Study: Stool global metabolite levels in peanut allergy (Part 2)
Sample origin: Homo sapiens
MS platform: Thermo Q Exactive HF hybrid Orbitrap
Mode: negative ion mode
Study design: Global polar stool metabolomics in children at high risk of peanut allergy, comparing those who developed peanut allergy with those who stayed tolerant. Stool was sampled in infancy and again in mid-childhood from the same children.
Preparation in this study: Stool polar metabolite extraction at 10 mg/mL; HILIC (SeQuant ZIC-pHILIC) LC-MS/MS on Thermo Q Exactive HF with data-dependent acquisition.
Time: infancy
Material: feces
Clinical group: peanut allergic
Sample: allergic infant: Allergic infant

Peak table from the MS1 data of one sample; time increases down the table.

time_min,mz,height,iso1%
7.05,344.1827,4.6e4,-
7.05,289.0565,4.2e4,-
7.07,89.0383,1.9e5,-
7.07,157.0501,8.4e4,-
7.07,175.0607,7.4e4,-
7.07,188.0924,7.3e4,-
7.07,134.0465,5.6e4,-
7.10,160.0972,1.4e5,-
7.10,116.0708,1.2e5,-
7.10,382.1355,1.0e5,20
7.10,115.0755,8.2e4,-
7.10,203.1032,7.6e4,-
7.10,161.0815,6.1e4,-
7.10,92.0206,5.9e4,-
7.10,95.9790,5.3e4,-
7.10,177.0763,5.2e4,-
7.12,159.0294,2.4e5,-
7.12,116.0344,2.0e5,-
7.12,91.0389,6.9e4,-
7.12,157.0127,6.4e4,-
7.12,117.0186,5.2e4,-
7.12,91.0273,5.1e4,-
7.12,125.0236,4.5e4,-
7.12,93.0180,4.2e4,-
7.14,335.0919,1.4e5,55
7.14,160.0236,1.2e5,-
7.14,98.0238,8.3e4,-
7.14,88.0393,6.5e4,-
7.14,241.0351,4.6e4,-
7.14,149.0449,4.4e4,-
7.14,349.1140,4.2e4,-
7.16,217.0715,9.2e4,-
7.16,71.0127,9.1e4,-
7.16,87.0076,8.0e4,-
7.18,160.0982,9.2e4,-
7.18,125.0236,5.9e4,-
7.18,114.9355,5.7e4,-
7.21,89.0080,2.3e5,-
7.21,106.0415,1.6e5,-
7.21,305.0667,1.0e5,-
7.21,452.1408,7.9e4,-
7.21,212.0560,6.9e4,-
7.21,113.0348,6.8e4,-
7.21,131.0343,6.6e4,-
7.21,129.0549,5.3e4,-
7.21,171.0293,4.3e4,-
7.23,100.0393,1.1e5,-
7.23,292.0753,7.8e4,-
7.23,98.0239,6.1e4,-
7.23,341.0673,5.2e4,-
7.23,336.0654,5.0e4,-
7.26,169.0500,1.0e5,-
7.26,231.0506,6.6e4,-
7.26,151.0734,6.6e4,-
7.26,161.0084,5.6e4,-
7.26,115.0391,4.6e4,-
7.26,92.0205,4.4e4,-
7.26,440.1529,4.3e4,-
7.26,109.0287,4.2e4,-
7.28,89.0084,2.0e5,-
7.28,158.0453,1.9e5,-
7.28,213.0400,1.2e5,-
7.28,217.0825,6.0e4,-
7.28,166.9568,4.4e4,-
7.30,106.0415,1.9e5,-
7.30,96.9687,1.2e5,-
7.30,100.0394,1.0e5,-
7.30,352.1247,8.8e4,-
7.30,175.0244,7.8e4,-
7.30,156.0661,7.6e4,-
7.30,301.0567,5.8e4,-
7.30,135.0445,5.7e4,-
7.30,195.0388,4.2e4,-
7.33,89.0384,2.4e5,-
7.33,101.0597,8.0e4,-
7.33,226.0829,7.6e4,-
7.33,146.0451,6.8e4,-
7.33,95.9792,6.5e4,-
7.33,127.0393,5.0e4,-
7.33,373.0774,4.3e4,-
7.35,259.0821,2.1e5,-
7.35,143.1012,9.4e4,-
7.37,247.0820,1.3e5,-
7.37,89.0382,1.1e5,-
7.37,115.0756,8.7e4,-
7.37,151.0053,7.0e4,-
7.37,169.0502,6.9e4,-
7.37,241.0748,5.5e4,-
7.37,193.0171,5.3e4,-
7.37,111.0078,4.7e4,-
7.37,399.1676,4.6e4,-
7.39,205.0350,1.4e5,-
7.39,353.0877,1.4e5,19
7.39,146.9965,9.1e4,-
7.39,117.0185,6.9e4,-
7.39,237.0615,5.7e4,-
7.39,173.0646,4.2e4,-
7.42,454.1680,8.4e4,-
7.42,233.0963,8.3e4,-
7.42,195.1359,5.9e4,-
